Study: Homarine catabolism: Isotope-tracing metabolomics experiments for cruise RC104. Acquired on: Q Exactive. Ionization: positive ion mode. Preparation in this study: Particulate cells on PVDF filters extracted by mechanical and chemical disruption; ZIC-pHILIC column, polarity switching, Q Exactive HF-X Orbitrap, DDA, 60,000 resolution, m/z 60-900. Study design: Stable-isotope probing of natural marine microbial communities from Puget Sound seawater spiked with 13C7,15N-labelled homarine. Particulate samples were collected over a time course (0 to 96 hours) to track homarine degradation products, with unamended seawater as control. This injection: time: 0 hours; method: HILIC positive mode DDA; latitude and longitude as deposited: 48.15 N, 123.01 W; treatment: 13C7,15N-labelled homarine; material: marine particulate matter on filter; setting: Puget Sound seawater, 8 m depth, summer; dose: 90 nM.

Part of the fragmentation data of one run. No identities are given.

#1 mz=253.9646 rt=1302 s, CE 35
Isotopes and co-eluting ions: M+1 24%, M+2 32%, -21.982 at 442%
68.096 [38] / 103.908 [32] / 104.052 [32] / 196.984 [30] / 198.796 [31] / 212.938 [905] / 221.063 [103] / 230.949 [999] / 248.947 [428] / 253.965 [133]

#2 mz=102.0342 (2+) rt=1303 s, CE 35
50.501 [39] / 56.966 [292] / 58.066 [43] / 59.061 [45] / 60.958 [999] / 60.987 [39] / 67.511 [119] / 70.013 [67] / 74.061 [262] / 74.097 [109] / 76.516 [74] / 78.998 [69] / 79.018 [320] / 88.024 [281] / 90.526 [38] / 97.008 [811] / 120.024 [201] / 120.033 [68]

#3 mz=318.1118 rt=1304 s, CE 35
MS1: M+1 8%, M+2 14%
146.066 [31] / 201.006 [57] / 219.017 [91] / 230.033 [118] / 248.044 [465] / 254.033 [250] / 268.049 [77] / 268.947 [34] / 270.064 [218] / 272.043 [178] / 272.080 [160] / 277.049 [32] / 286.060 [58] / 288.075 [166] / 290.090 [800] / 295.096 [695] / 313.106 [999] / 318.112 [109]

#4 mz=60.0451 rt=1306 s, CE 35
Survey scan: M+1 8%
60.045 [999] / 60.082 [6]

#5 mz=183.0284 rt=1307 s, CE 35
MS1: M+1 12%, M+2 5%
110.072 [26] / 117.981 [13] / 118.986 [46] / 134.999 [27] / 135.992 [19] / 136.000 [39] / 136.996 [780] / 153.009 [35] / 154.010 [51] / 155.007 [999] / 157.011 [12] / 160.012 [321] / 160.063 [18] / 176.025 [13] / 177.026 [13] / 177.934 [12] / 178.023 [519] / 183.028 [21]

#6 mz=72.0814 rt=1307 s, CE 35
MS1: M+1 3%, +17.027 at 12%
53.039 [5] / 55.055 [201] / 56.050 [7] / 57.058 [75] / 72.081 [999]

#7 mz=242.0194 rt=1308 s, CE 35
75.889 [66] / 88.116 [67] / 172.116 [83] / 174.956 [101] / 194.987 [168] / 195.961 [75] / 195.988 [999] / 212.998 [206] / 213.989 [183] / 213.999 [966] / 215.769 [75] / 217.910 [297] / 218.966 [565] / 219.004 [394] / 236.948 [113] / 236.968 [139] / 237.015 [330] / 242.021 [120]

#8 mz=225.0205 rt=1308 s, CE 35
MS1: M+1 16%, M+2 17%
70.066 [25] / 75.001 [16] / 82.883 [14] / 96.081 [116] / 116.989 [42] / 134.999 [618] / 139.123 [45] / 153.009 [610] / 158.015 [746] / 174.990 [14] / 176.025 [999] / 179.006 [70] / 181.031 [82] / 198.971 [24] / 199.041 [91] / 201.963 [26] / 202.022 [35] / 208.181 [101]

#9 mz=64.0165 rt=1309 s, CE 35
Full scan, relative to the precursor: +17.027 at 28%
55.647 [857] / 57.422 [915] / 57.425 [912] / 62.355 [820] / 64.019 [999]

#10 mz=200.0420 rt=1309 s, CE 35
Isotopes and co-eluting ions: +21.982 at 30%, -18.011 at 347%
132.966 [259] / 134.013 [144] / 134.964 [154] / 134.999 [160] / 135.991 [170] / 136.000 [535] / 150.976 [508] / 152.974 [197] / 154.010 [739] / 159.016 [642] / 168.987 [168] / 176.025 [112] / 176.951 [142] / 176.980 [284] / 176.989 [117] / 177.026 [999] / 194.987 [744] / 200.042 [124]

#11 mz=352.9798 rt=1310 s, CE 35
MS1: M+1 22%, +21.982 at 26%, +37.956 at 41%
192.990 [915] / 211.000 [884] / 211.939 [207] / 216.005 [999] / 234.016 [615] / 239.021 [309] / 312.918 [271]

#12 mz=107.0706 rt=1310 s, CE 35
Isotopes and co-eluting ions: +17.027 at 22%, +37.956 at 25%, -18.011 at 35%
57.045 [464] / 79.055 [791] / 91.055 [999]

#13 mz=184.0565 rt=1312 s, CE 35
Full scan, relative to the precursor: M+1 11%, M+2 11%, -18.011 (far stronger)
100.025 [106] / 117.051 [313] / 118.035 [199] / 135.062 [378] / 136.046 [300] / 136.997 [226] / 137.997 [763] / 143.030 [203] / 143.048 [98] / 155.007 [334] / 156.008 [999] / 161.013 [274] / 161.041 [580] / 161.059 [130] / 178.023 [110] / 178.934 [96] / 179.024 [429] / 179.051 [304]

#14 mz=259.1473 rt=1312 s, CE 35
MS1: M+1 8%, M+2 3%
62.079 [129] / 73.062 [113] / 73.098 [150] / 91.019 [110] / 127.112 [120] / 139.898 [100] / 176.029 [137] / 191.957 [188] / 209.968 [253] / 212.963 [150] / 212.976 [999] / 212.989 [642] / 217.158 [128] / 219.083 [356] / 219.095 [163] / 235.992 [838] / 236.005 [284] / 248.943 [191]

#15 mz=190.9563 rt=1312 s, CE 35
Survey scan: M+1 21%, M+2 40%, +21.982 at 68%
50.004 [27] / 75.885 [27] / 108.904 [33] / 117.074 [26] / 118.919 [28] / 132.027 [27] / 144.159 [28] / 190.956 [999]

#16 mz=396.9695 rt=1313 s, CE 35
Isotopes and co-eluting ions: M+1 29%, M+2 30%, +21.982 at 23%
55.975 [64] / 78.925 [64] / 82.934 [57] / 86.984 [62] / 87.004 [68] / 155.162 [71] / 188.050 [57] / 192.990 [122] / 211.000 [159] / 214.038 [999] / 216.005 [101] / 234.016 [76] / 274.961 [75] / 326.885 [96] / 370.898 [148] / 380.144 [72]

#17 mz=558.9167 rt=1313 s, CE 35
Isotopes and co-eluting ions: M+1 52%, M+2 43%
52.734 [782] / 54.568 [775] / 57.215 [876] / 57.333 [999] / 58.622 [880] / 60.214 [815] / 69.755 [771] / 69.808 [827] / 69.973 [908] / 71.490 [825] / 77.151 [846] / 94.981 [754] / 244.509 [939] / 312.907 [873] / 373.527 [895]

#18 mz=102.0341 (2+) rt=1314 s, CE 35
56.966 [293] / 57.071 [49] / 58.066 [77] / 59.061 [55] / 60.056 [39] / 60.958 [986] / 66.165 [37] / 67.511 [93] / 70.013 [56] / 70.074 [37] / 74.061 [247] / 74.097 [103] / 76.516 [91] / 78.998 [88] / 79.018 [353] / 88.024 [339] / 97.008 [999] / 120.024 [189]

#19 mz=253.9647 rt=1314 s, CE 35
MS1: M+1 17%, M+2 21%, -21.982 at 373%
69.885 [35] / 83.086 [29] / 108.031 [28] / 171.890 [28] / 180.881 [30] / 212.938 [844] / 214.853 [223] / 214.866 [129] / 230.949 [999] / 248.947 [454] / 253.964 [139]

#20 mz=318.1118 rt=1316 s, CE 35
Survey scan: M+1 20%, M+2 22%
128.056 [30] / 146.066 [40] / 201.007 [58] / 219.017 [115] / 230.033 [110] / 248.044 [478] / 254.033 [251] / 268.049 [95] / 270.064 [153] / 272.044 [138] / 272.080 [99] / 286.060 [38] / 288.074 [153] / 290.090 [720] / 294.937 [39] / 295.096 [641] / 313.106 [999] / 318.113 [89]

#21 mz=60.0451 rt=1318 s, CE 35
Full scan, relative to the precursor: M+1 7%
60.045 [999] / 60.081 [6]

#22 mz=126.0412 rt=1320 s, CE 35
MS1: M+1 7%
53.014 [88] / 59.066 [105] / 63.898 [101] / 63.929 [102] / 83.939 [91] / 84.960 [109] / 85.051 [222] / 85.981 [90] / 101.025 [649] / 102.022 [999] / 103.026 [747] / 118.035 [105] / 119.036 [382] / 120.014 [163] / 120.033 [541] / 121.015 [837] / 121.036 [362] / 124.042 [93]

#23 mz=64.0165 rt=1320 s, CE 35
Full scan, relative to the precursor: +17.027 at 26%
61.309 [999]

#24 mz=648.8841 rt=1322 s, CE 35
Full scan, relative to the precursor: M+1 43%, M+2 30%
159.125 [186] / 248.127 [248] / 290.959 [449] / 291.960 [999] / 615.111 [289] / 629.511 [227] / 634.443 [227]

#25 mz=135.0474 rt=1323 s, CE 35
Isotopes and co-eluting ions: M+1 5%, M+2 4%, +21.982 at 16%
60.228 [703] / 61.504 [736] / 63.174 [678] / 66.803 [745] / 69.551 [854] / 72.513 [852] / 72.594 [947] / 72.612 [999] / 72.642 [837] / 75.846 [785] / 83.358 [695] / 85.396 [862] / 90.846 [806] / 97.694 [879] / 123.878 [740]

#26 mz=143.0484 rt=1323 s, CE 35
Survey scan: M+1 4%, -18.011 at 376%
51.923 [66] / 53.900 [62] / 60.959 [104] / 78.998 [76] / 79.031 [72] / 92.861 [61] / 92.921 [67] / 95.050 [193] / 97.008 [193] / 102.022 [164] / 114.116 [100] / 118.035 [165] / 119.988 [82] / 120.024 [999] / 126.969 [73] / 136.046 [146] / 137.998 [169] / 138.034 [188]

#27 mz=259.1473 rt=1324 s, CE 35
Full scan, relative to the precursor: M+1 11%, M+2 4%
72.992 [113] / 95.104 [120] / 97.916 [115] / 127.095 [120] / 209.968 [387] / 212.961 [208] / 212.976 [999] / 212.989 [717] / 217.158 [163] / 220.004 [411] / 221.173 [132] / 230.933 [160] / 230.999 [151] / 235.972 [149] / 235.992 [720] / 236.005 [299] / 248.944 [186] / 253.978 [184]

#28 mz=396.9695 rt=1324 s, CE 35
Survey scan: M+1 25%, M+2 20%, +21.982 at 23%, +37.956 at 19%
53.037 [394] / 79.074 [273] / 127.102 [333] / 128.009 [270] / 138.043 [280] / 182.205 [323] / 191.970 [339] / 192.990 [860] / 216.006 [856] / 234.016 [692] / 269.757 [278] / 274.960 [528] / 278.708 [321] / 301.997 [420] / 326.887 [732] / 348.945 [372] / 370.898 [999]

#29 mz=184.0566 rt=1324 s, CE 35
117.051 [467] / 118.035 [284] / 119.988 [99] / 135.062 [414] / 136.046 [226] / 136.996 [203] / 137.997 [815] / 143.030 [173] / 143.049 [100] / 155.007 [378] / 156.008 [999] / 161.014 [265] / 161.041 [639] / 161.059 [158] / 178.023 [97] / 178.934 [78] / 179.024 [420] / 179.051 [254]

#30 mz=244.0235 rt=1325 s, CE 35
83.910 [471] / 161.968 [468] / 162.864 [470] / 165.103 [508] / 197.992 [999] / 201.017 [448] / 226.180 [845]

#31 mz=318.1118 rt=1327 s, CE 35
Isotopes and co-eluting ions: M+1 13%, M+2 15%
201.007 [70] / 219.017 [100] / 219.856 [80] / 230.033 [172] / 248.044 [518] / 254.033 [279] / 254.071 [43] / 268.050 [93] / 270.065 [195] / 272.044 [119] / 272.080 [179] / 286.060 [53] / 288.075 [185] / 290.091 [773] / 294.937 [28] / 295.096 [787] / 313.107 [999] / 318.112 [145]

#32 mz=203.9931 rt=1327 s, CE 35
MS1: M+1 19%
57.966 [34] / 60.937 [33] / 82.878 [46] / 89.126 [46] / 106.890 [37] / 114.004 [32] / 134.848 [33] / 136.988 [61] / 154.998 [999] / 160.004 [63] / 173.009 [269] / 178.014 [657] / 180.909 [110] / 180.992 [41] / 196.025 [55] / 198.920 [107] / 198.988 [60]

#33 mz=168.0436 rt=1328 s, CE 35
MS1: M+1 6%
84.012 [83] / 100.025 [25] / 101.025 [25] / 102.022 [746] / 104.002 [47] / 118.035 [33] / 120.033 [686] / 122.012 [245] / 122.017 [32] / 125.038 [47] / 126.077 [33] / 127.017 [25] / 140.022 [120] / 143.048 [43] / 145.028 [999] / 163.020 [56] / 163.038 [341] / 168.044 [80]

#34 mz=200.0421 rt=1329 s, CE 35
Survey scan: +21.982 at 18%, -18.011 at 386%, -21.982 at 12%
86.024 [81] / 132.966 [149] / 134.013 [118] / 134.998 [118] / 135.992 [84] / 136.000 [557] / 150.976 [375] / 152.974 [123] / 154.010 [508] / 158.015 [92] / 159.016 [616] / 176.025 [183] / 176.951 [77] / 176.981 [155] / 176.989 [119] / 177.026 [999] / 178.005 [82] / 194.987 [349]

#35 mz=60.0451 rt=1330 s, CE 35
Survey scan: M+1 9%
60.045 [999] / 60.082 [7]

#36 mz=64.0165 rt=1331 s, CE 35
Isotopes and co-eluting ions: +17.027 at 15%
61.541 [999] / 62.431 [873]

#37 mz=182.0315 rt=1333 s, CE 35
56.966 [63] / 99.971 [159] / 117.982 [218] / 117.990 [46] / 118.035 [51] / 134.999 [156] / 135.992 [446] / 136.000 [797] / 136.046 [48] / 141.051 [111] / 153.010 [202] / 154.010 [999] / 159.008 [70] / 159.016 [308] / 159.062 [126] / 176.025 [53] / 177.026 [485] / 177.072 [47]

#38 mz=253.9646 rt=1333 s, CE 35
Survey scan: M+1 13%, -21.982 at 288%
53.067 [33] / 66.886 [34] / 123.931 [32] / 212.938 [995] / 214.230 [342] / 214.243 [113] / 230.949 [999] / 248.947 [367] / 253.965 [74]

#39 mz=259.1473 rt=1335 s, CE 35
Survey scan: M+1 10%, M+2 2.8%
70.082 [121] / 70.103 [113] / 73.061 [119] / 106.027 [117] / 109.150 [119] / 112.889 [128] / 191.958 [230] / 209.968 [385] / 212.964 [182] / 212.976 [999] / 212.989 [716] / 217.159 [261] / 235.971 [139] / 235.992 [872] / 236.005 [408] / 250.947 [130] / 253.969 [158]

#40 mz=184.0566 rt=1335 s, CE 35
100.025 [72] / 117.051 [480] / 118.035 [353] / 119.988 [135] / 135.062 [430] / 136.046 [322] / 136.997 [256] / 137.997 [989] / 143.030 [222] / 143.048 [135] / 155.007 [388] / 156.008 [999] / 161.014 [324] / 161.041 [643] / 161.059 [213] / 178.934 [105] / 179.024 [453] / 179.051 [227]

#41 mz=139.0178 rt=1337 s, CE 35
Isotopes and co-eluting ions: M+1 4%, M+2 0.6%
56.966 [999] / 68.099 [76] / 72.951 [109] / 97.992 [157] / 116.002 [250] / 134.012 [334]

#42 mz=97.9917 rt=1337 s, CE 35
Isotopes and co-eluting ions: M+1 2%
56.966 [999] / 74.976 [13]

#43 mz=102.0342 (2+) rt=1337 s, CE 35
56.966 [361] / 58.066 [43] / 59.061 [50] / 60.958 [999] / 67.511 [125] / 72.752 [32] / 72.817 [33] / 74.061 [192] / 74.097 [102] / 76.516 [52] / 78.969 [42] / 78.998 [50] / 79.019 [398] / 79.387 [34] / 88.024 [291] / 97.008 [855] / 120.024 [187] / 120.033 [79]

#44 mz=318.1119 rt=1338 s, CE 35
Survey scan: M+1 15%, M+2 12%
128.056 [27] / 201.007 [59] / 219.017 [98] / 219.867 [99] / 230.033 [139] / 248.044 [444] / 254.033 [264] / 268.049 [90] / 270.065 [168] / 272.044 [138] / 272.080 [166] / 286.060 [73] / 288.075 [144] / 290.091 [766] / 293.080 [32] / 295.096 [712] / 313.107 [999] / 318.112 [121]

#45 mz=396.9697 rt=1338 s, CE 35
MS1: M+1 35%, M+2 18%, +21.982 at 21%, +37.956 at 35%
62.022 [253] / 79.906 [259] / 106.042 [258] / 112.057 [275] / 139.146 [250] / 192.990 [999] / 211.000 [687] / 215.901 [351] / 216.005 [690] / 223.219 [529] / 234.016 [359] / 239.020 [304] / 243.258 [239] / 277.924 [331] / 321.021 [285] / 327.401 [273] / 352.655 [314] / 370.898 [370]

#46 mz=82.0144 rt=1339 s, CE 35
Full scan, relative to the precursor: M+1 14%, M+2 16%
56.966 [43] / 58.999 [26] / 62.025 [33] / 71.030 [999] / 77.009 [51] / 80.035 [222] / 82.014 [48]

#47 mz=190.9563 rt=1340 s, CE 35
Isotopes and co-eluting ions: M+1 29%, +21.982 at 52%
70.030 [45] / 92.997 [41] / 117.074 [60] / 176.028 [43] / 177.885 [37] / 182.088 [46] / 182.938 [37] / 190.957 [999]

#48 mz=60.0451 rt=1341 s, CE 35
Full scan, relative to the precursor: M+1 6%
60.045 [999] / 60.082 [7]

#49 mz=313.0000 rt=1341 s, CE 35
91.055 [910] / 134.999 [287] / 149.024 [331] / 153.009 [289] / 158.015 [427] / 159.024 [131] / 176.025 [709] / 181.031 [178] / 199.042 [223] / 203.220 [118] / 215.149 [203] / 215.162 [999] / 220.001 [128] / 271.929 [145] / 286.906 [404] / 289.941 [447] / 304.916 [280] / 307.938 [204]

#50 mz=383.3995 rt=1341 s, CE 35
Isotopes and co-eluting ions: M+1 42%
223.233 [344] / 224.761 [456] / 248.947 [457] / 266.957 [999] / 267.958 [386] / 290.924 [844] / 307.938 [362] / 308.934 [396]

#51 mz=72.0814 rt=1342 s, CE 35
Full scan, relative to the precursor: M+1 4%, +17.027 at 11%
53.039 [9] / 55.055 [192] / 56.050 [9] / 57.058 [75] / 72.081 [999]

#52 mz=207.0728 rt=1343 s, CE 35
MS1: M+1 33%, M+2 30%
100.025 [367] / 117.069 [173] / 118.024 [186] / 118.035 [248] / 143.030 [999] / 161.040 [281] / 198.971 [517] / 200.888 [250] / 204.204 [242]

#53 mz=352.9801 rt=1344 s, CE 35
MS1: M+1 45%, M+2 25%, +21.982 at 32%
61.021 [164] / 72.986 [184] / 98.900 [194] / 192.989 [905] / 193.007 [176] / 211.000 [999] / 214.011 [186] / 215.813 [629] / 215.827 [989] / 215.930 [170] / 216.005 [773] / 234.016 [579] / 239.021 [277] / 275.287 [183] / 282.308 [189] / 292.093 [220] / 295.004 [210] / 326.884 [289]

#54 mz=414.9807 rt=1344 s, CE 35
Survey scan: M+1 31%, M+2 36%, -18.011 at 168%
119.086 [999] / 124.023 [375] / 132.903 [314] / 169.203 [330] / 195.882 [338] / 204.019 [423] / 251.981 [883] / 274.996 [357] / 301.998 [386] / 345.933 [403] / 379.368 [391] / 407.473 [333]

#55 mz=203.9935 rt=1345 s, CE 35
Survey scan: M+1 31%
62.065 [35] / 116.068 [37] / 136.988 [65] / 142.044 [37] / 154.998 [999] / 162.100 [44] / 173.009 [298] / 178.014 [680] / 180.909 [129] / 198.919 [59] / 198.992 [36] / 201.030 [43]

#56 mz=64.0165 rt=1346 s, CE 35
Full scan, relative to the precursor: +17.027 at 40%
57.301 [999] / 61.520 [963]

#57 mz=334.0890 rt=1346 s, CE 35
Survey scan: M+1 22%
115.148 [41] / 226.923 [52] / 270.047 [59] / 286.043 [100] / 288.058 [999] / 304.052 [124] / 306.068 [697] / 311.074 [110] / 329.084 [82]

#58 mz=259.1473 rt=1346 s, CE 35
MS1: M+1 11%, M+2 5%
53.071 [92] / 73.052 [92] / 127.947 [97] / 173.133 [101] / 194.978 [201] / 209.968 [280] / 212.962 [175] / 212.976 [744] / 212.989 [439] / 214.145 [451] / 214.158 [999] / 217.158 [186] / 230.933 [189] / 235.992 [653] / 236.005 [259]

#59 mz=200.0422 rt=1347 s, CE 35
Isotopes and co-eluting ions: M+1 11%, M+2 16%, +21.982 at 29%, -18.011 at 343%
72.022 [82] / 99.971 [102] / 132.966 [85] / 134.013 [122] / 134.963 [89] / 135.992 [152] / 136.000 [471] / 150.976 [349] / 151.061 [92] / 152.973 [185] / 154.010 [563] / 159.016 [616] / 176.025 [133] / 176.951 [135] / 176.980 [235] / 177.018 [136] / 177.026 [999] / 194.987 [590]

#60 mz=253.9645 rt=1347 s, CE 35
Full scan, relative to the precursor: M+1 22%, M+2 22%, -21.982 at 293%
62.959 [27] / 144.822 [32] / 157.907 [29] / 175.918 [28] / 204.875 [32] / 212.938 [999] / 230.949 [781] / 248.947 [326] / 253.965 [80]

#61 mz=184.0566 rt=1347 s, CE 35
117.051 [315] / 118.035 [259] / 119.988 [61] / 135.062 [274] / 136.046 [271] / 136.997 [256] / 137.997 [830] / 143.030 [216] / 143.049 [76] / 155.007 [289] / 156.008 [999] / 161.014 [244] / 161.041 [647] / 161.059 [238] / 178.023 [109] / 179.024 [488] / 179.051 [227] / 184.057 [62]

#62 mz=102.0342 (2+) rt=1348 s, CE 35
56.966 [313] / 58.066 [60] / 59.061 [48] / 60.958 [999] / 67.511 [142] / 70.013 [77] / 74.061 [304] / 74.097 [61] / 76.516 [77] / 78.998 [87] / 79.019 [378] / 79.716 [42] / 88.024 [261] / 90.526 [86] / 97.008 [862] / 120.024 [197] / 120.033 [45] / 153.555 [37]

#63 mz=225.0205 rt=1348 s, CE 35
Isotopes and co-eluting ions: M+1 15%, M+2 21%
70.066 [30] / 96.081 [165] / 116.989 [43] / 134.999 [590] / 139.123 [33] / 153.009 [603] / 157.982 [21] / 158.015 [714] / 175.993 [41] / 176.026 [999] / 179.006 [68] / 181.031 [87] / 182.165 [21] / 198.971 [26] / 199.041 [119] / 202.022 [28] / 208.181 [97] / 218.045 [82]

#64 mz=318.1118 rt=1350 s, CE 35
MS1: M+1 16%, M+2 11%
128.056 [37] / 201.007 [60] / 219.017 [80] / 230.033 [112] / 248.044 [442] / 254.033 [245] / 268.049 [80] / 268.946 [42] / 270.064 [202] / 272.044 [182] / 272.080 [152] / 286.060 [77] / 288.075 [174] / 290.091 [770] / 294.937 [34] / 295.096 [679] / 313.107 [999] / 318.113 [125]

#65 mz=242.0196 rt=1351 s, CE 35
56.059 [56] / 150.976 [85] / 164.807 [66] / 173.154 [62] / 192.096 [82] / 194.987 [149] / 195.979 [124] / 195.988 [902] / 204.788 [68] / 212.998 [158] / 213.999 [999] / 216.132 [554] / 218.966 [533] / 219.004 [457] / 236.947 [90] / 236.969 [138] / 237.015 [394] / 242.021 [102]

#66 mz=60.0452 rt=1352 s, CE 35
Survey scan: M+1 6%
60.045 [999] / 60.082 [5]

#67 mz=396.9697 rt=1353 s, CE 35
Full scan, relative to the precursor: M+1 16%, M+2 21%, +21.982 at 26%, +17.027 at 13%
85.922 [278] / 169.792 [284] / 192.989 [796] / 211.000 [373] / 216.006 [944] / 219.091 [999] / 234.016 [402] / 301.978 [363] / 326.886 [755] / 362.065 [312]

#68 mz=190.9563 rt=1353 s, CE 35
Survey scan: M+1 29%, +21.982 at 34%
89.074 [32] / 134.022 [34] / 190.956 [999]

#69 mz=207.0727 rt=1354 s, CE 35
52.053 [267] / 66.038 [250] / 91.107 [302] / 100.025 [382] / 118.035 [278] / 133.903 [264] / 143.030 [999] / 161.026 [245] / 161.041 [462] / 181.872 [273] / 198.971 [950]

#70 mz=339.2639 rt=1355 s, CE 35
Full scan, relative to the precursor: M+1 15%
69.071 [159] / 72.884 [136] / 161.096 [411] / 161.183 [131] / 203.107 [189] / 220.133 [191] / 220.743 [371] / 234.185 [387] / 261.018 [125] / 266.958 [622] / 276.196 [999] / 282.934 [229] / 286.906 [251] / 289.939 [302] / 304.917 [208] / 312.908 [340] / 322.318 [121] / 330.896 [133]

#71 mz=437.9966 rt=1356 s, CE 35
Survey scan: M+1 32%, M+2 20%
106.142 [67] / 214.269 [999] / 232.192 [75] / 274.959 [374] / 377.950 [74]

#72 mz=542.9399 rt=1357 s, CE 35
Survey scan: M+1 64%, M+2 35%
72.905 [105] / 130.028 [88] / 159.198 [113] / 165.048 [110] / 189.185 [92] / 198.793 [100] / 214.128 [999] / 214.140 [389] / 217.262 [98] / 219.083 [115] / 238.245 [113] / 250.980 [176] / 291.960 [203] / 314.153 [94] / 331.402 [117] / 362.287 [96] / 446.887 [112] / 529.524 [121]

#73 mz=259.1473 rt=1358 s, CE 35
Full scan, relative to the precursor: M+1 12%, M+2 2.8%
60.928 [106] / 73.016 [117] / 73.025 [112] / 90.002 [122] / 145.860 [113] / 175.838 [108] / 191.957 [118] / 192.003 [118] / 204.038 [118] / 209.968 [284] / 212.961 [208] / 212.976 [918] / 212.989 [902] / 217.158 [216] / 235.992 [999] / 236.005 [418] / 248.944 [145] / 253.980 [175]

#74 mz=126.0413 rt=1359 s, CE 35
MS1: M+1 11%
63.021 [106] / 84.960 [187] / 85.052 [244] / 100.025 [175] / 101.026 [976] / 102.022 [891] / 103.005 [124] / 103.026 [726] / 117.032 [123] / 118.035 [191] / 119.036 [388] / 120.014 [177] / 120.033 [862] / 121.015 [999] / 121.036 [454]
